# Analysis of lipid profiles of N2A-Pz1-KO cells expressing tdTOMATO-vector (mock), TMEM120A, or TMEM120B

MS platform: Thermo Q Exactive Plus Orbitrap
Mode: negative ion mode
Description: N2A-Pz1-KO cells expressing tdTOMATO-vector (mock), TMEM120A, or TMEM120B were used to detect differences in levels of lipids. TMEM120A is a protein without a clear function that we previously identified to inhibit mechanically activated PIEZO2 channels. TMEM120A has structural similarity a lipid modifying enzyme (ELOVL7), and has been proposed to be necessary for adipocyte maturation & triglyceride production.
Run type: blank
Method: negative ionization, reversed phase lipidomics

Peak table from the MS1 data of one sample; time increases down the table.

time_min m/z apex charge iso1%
19.99 453.0195 2.0e4 - -
19.99 279.0186 1.7e4 - -
20.00 531.4687 2.7e4 - -
20.00 300.9732 1.8e4 - -
20.00 239.9701 1.8e4 - -
20.00 397.2444 1.8e4 - -
20.01 239.1289 6.0e4 - -
20.01 253.1446 2.4e4 - -
20.01 611.2765 2.2e4 - -
20.02 368.2417 3.5e4 - -
20.03 455.9945 2.3e4 - -
20.03 259.1186 2.0e4 - -
20.03 299.1490 2.0e4 - -
20.03 595.5416 2.0e4 - -
20.03 432.9898 1.8e4 - -
20.04 626.8920 2.0e4 - -
20.04 279.1271 2.0e4 - -
20.04 367.0290 1.8e4 - -
20.05 464.8502 2.3e4 - -
20.05 651.0188 2.0e4 - -
20.05 548.9127 1.8e4 - -
20.05 304.9713 2.4e4 - -
20.05 529.0373 1.8e4 - -
20.05 466.8473 1.7e4 - -
20.06 405.0098 6.1e4 - -
20.06 307.0272 2.4e4 - -
20.06 384.9971 2.0e4 - -
20.06 433.2546 1.8e4 - -
20.08 266.0257 2.2e4 - -
20.08 303.9724 2.1e4 - -
20.08 389.2696 1.9e4 - -
20.08 258.9311 1.9e4 - -
20.08 343.9975 1.8e4 - -
20.09 469.2027 2.4e4 - -
20.09 489.9872 2.2e4 - -
20.09 541.3381 2.1e4 - -
20.09 623.5732 2.0e4 - -
20.09 397.2445 1.9e4 - -
20.09 477.1975 1.8e4 - -
20.10 239.0956 5.4e4 - -
